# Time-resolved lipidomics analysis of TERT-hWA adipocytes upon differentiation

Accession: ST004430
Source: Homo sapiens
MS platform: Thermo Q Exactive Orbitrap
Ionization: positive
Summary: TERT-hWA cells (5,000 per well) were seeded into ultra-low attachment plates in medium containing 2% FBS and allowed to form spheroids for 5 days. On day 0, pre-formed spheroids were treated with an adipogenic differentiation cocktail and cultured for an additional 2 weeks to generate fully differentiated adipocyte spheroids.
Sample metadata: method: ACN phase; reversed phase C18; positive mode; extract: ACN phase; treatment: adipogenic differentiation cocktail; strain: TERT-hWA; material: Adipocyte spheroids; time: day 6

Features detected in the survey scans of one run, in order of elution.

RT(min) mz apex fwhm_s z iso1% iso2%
30.87 659.514 5.8e4 61 - - -
30.91 448.351 7.8e4 401 - - -
30.91 555.466 7.0e4 183 - - -
30.91 330.264 6.5e4 120 - - -
30.91 470.812 5.9e4 136 - - -
30.91 332.897 5.4e4 37 - - -
30.91 777.813 5.3e4 48 - - -
31.00 378.213 1.4e5 706 - - -
31.00 323.147 1.3e5 857 - - -
31.00 279.121 7.3e4 844 - - -
31.00 495.834 5.9e4 27 - - -
31.00 311.295 5.8e4 53 - - -
31.00 439.872 5.4e4 117 - - -
31.05 400.297 8.2e4 425 - - -
31.05 410.940 6.6e4 56 - - -
31.05 274.171 5.8e4 80 - - -
31.05 688.521 4.2e4 13 - - -
31.09 288.217 6.6e4 133 - - -
31.09 371.885 5.9e4 32 - - -
31.09 387.136 5.3e4 48 - - -
31.13 284.267 1.1e5 993 - - -
31.13 416.374 5.8e4 82 - - -
31.13 341.267 5.6e4 13 - - -
31.13 258.207 5.2e4 21 - - -
31.18 541.451 7.4e4 1023 - - -
31.18 344.035 5.8e4 80 - - -
31.18 646.460 5.7e4 27 - - -
31.18 362.227 5.6e4 53 - - -
31.22 265.105 7.3e4 887 - - -
31.22 252.051 6.3e4 101 - - -
31.22 400.885 6.0e4 98 - - -
31.22 346.032 5.2e4 11 - - -
31.27 311.256 1.3e5 1172 - - -
31.27 321.241 8.9e4 499 - - -
31.27 304.212 5.6e4 48 - - -
31.27 330.191 4.9e4 35 - - -
31.31 391.108 1.3e5 958 - - -
31.31 253.216 9.1e4 695 - - -
31.31 253.105 8.3e4 502 - - -
31.31 291.157 6.0e4 53 - - -
31.31 353.230 5.9e4 32 - - -
31.31 601.472 5.9e4 72 - - -
31.31 284.331 5.8e4 51 - - -
31.36 333.300 1.1e5 1135 - - -
31.36 422.290 9.2e4 788 - - -
31.36 271.227 6.8e4 101 - - -
31.36 327.382 6.7e4 305 - - -
31.36 585.477 5.9e4 104 - - -
31.36 429.319 5.6e4 59 - - -
31.36 493.894 5.0e4 37 - - -
31.40 534.863 1.4e5 448 - - -
31.40 684.804 8.7e4 223 - - -
31.40 355.173 7.3e4 366 - - -
31.40 359.859 5.9e4 21 - - -
31.40 402.358 5.6e4 16 - - -
31.40 253.121 5.4e4 19 - - -
31.40 291.194 4.8e4 64 - - -
31.45 750.794 9.6e4 202 - - -
31.45 531.478 6.8e4 90 - - -
31.45 339.178 6.6e4 157 - - -
31.45 462.147 6.6e4 40 - - -
31.45 367.210 6.3e4 75 - - -
31.45 290.952 5.8e4 80 - - -
31.45 289.177 5.5e4 11 - - -
31.45 320.872 5.0e4 19 - - -
31.45 292.176 5.0e4 40 - - -
31.45 311.295 5.0e4 24 - - -
31.49 276.217 7.1e4 98 - - -
31.49 588.553 5.8e4 53 - - -
31.53 309.168 1.0e5 730 - - -
31.58 260.194 9.2e4 502 - - -
31.58 267.268 6.1e4 16 - - -
31.58 322.296 5.6e4 21 - - -
31.58 336.238 5.3e4 27 - - -
31.58 263.163 4.9e4 29 - - -
31.62 335.175 9.6e4 234 - - -
31.62 309.284 6.5e4 98 - - -
31.62 301.988 6.0e4 112 - - -
31.62 323.182 5.4e4 29 - - -
31.67 344.866 1.3e5 1063 - - -
31.67 538.800 5.5e4 56 - - -
31.67 604.790 4.8e4 13 - - -
31.71 644.495 1.1e5 796 - - -
31.71 536.803 5.1e4 21 - - -
31.71 421.889 4.9e4 27 - - -
31.71 304.212 4.9e4 45 - - -
31.76 308.940 1.2e5 406 - - -
31.76 311.220 7.2e4 844 - - -
31.76 585.450 6.7e4 326 - - -
31.76 276.145 6.1e4 112 - - -
31.76 688.521 5.5e4 16 - - -
31.76 300.254 5.4e4 53 - - -
31.80 505.864 1.4e5 1111 - - -
31.80 306.943 1.3e5 387 - - -
31.80 283.115 1.3e5 698 - - -
31.80 337.235 9.3e4 1111 - - -
31.80 353.194 7.0e4 136 - - -
31.80 372.066 6.5e4 29 - - -
31.80 371.101 5.5e4 48 - - -
31.80 389.112 4.6e4 16 - - -
31.84 252.997 1.6e5 642 - - -
31.84 325.199 9.3e4 780 - - -
31.84 310.223 6.7e4 77 - - -
31.84 555.177 6.3e4 88 - - -
31.84 328.248 6.3e4 106 - - -
31.84 498.401 6.1e4 72 - - -
31.84 264.910 5.3e4 24 - - -
31.84 273.139 5.3e4 32 - - -
31.89 283.152 1.5e5 706 - - -
31.89 325.163 1.3e5 807 - - -
31.89 538.145 6.9e4 88 - - -
31.89 326.254 6.8e4 106 - - -
31.89 752.791 6.0e4 45 - - -
31.89 300.181 5.7e4 45 - - -
31.89 568.325 5.5e4 42 - - -
31.89 427.246 5.1e4 13 - - -
31.93 538.164 6.8e4 53 - - -
31.93 353.230 5.7e4 45 - - -
31.93 378.901 5.5e4 59 - - -
31.98 297.131 1.3e5 560 - - -
31.98 616.816 9.1e4 276 - - -
31.98 399.200 8.9e4 717 - - -
31.98 409.918 7.4e4 215 - - -
31.98 463.132 6.5e4 69 - - -
31.98 448.351 6.4e4 58 - - -
31.98 279.194 5.6e4 80 - - -
31.98 365.194 5.4e4 35 - - -
31.98 359.205 5.0e4 19 - - -
32.02 400.233 1.0e5 555 - - -
32.02 478.927 6.3e4 53 - - -
32.02 562.521 5.9e4 29 - - -
32.02 288.217 5.3e4 21 - - -
32.02 307.152 5.3e4 48 - - -
32.07 702.537 7.0e4 104 - - -
32.07 468.815 6.4e4 29 - - -
32.07 349.237 5.7e4 50 - - -
32.07 392.229 5.7e4 24 - - -
32.11 567.322 1.5e5 902 - - -
32.11 339.142 1.3e5 677 - - -
32.11 251.126 1.3e5 796 - - -
32.11 442.302 1.1e5 706 - - -
32.11 682.807 1.1e5 218 - - -
32.11 478.179 1.1e5 746 - - -
32.11 397.184 8.9e4 685 - - -
32.11 289.177 6.6e4 48 - - -
32.11 628.194 6.4e4 37 - - -
32.11 374.063 5.5e4 24 - - -
32.15 385.235 1.0e5 932 - - -
32.15 385.154 9.3e4 494 - - -
32.15 341.930 9.1e4 441 - - -
32.15 306.242 6.3e4 40 - - -
32.20 384.208 1.5e5 1052 - - -
32.20 352.983 1.0e5 690 - - -
32.20 752.791 6.1e4 24 - - -
32.20 355.173 6.0e4 32 - - -
32.20 498.400 5.4e4 21 - - -
32.24 369.189 1.2e5 804 - - -
32.24 297.279 6.2e4 56 - - -
32.24 672.526 6.0e4 50 - - -
32.24 646.460 5.9e4 32 - - -
32.24 738.825 5.9e4 77 - - -
32.24 268.199 5.5e4 21 - - -
32.24 555.177 5.3e4 19 - - -
32.29 284.993 1.4e5 342 - - -
32.29 385.184 1.2e5 889 - - -
32.29 394.301 1.0e5 1245 - - -
32.29 331.223 9.9e4 1092 - - -
32.29 381.341 6.0e4 109 - - -
32.29 774.273 5.9e4 64 - - -
32.29 297.205 5.0e4 35 - - -
32.33 381.189 1.0e5 695 - - -
32.33 441.211 7.1e4 194 - - -
32.33 305.172 6.2e4 37 - - -
32.33 367.210 6.2e4 40 - - -
32.33 267.268 5.8e4 24 - - -
32.38 420.969 1.1e5 178 - - -
32.38 641.838 1.0e5 215 - - -
32.38 626.212 6.7e4 53 - - -
32.38 316.212 6.1e4 42 - - -
32.38 391.311 4.7e4 29 - - -
32.42 309.131 1.1e5 791 - - -
32.42 276.879 8.2e4 661 - - -
32.42 555.466 6.6e4 45 - - -
32.42 305.245 6.5e4 106 - - -
32.42 281.100 5.9e4 13 - - -
32.42 267.232 5.8e4 24 - - -
32.42 495.834 5.7e4 69 - - -
32.42 886.768 5.2e4 19 - - -
32.42 845.800 5.0e4 21 - - -
32.42 281.211 4.8e4 19 - - -
32.46 300.202 1.5e5 993 - - -
32.46 262.051 1.4e5 356 - - -
32.46 251.163 1.1e5 905 - - -
32.46 602.851 9.9e4 427 - - -
32.46 352.234 7.1e4 146 - - -
32.46 456.230 6.0e4 13 - - -
32.46 287.147 4.9e4 19 - - -
32.51 709.825 8.0e4 154 - - -
32.51 337.162 7.3e4 703 - - -
32.55 462.147 6.0e4 35 - - -
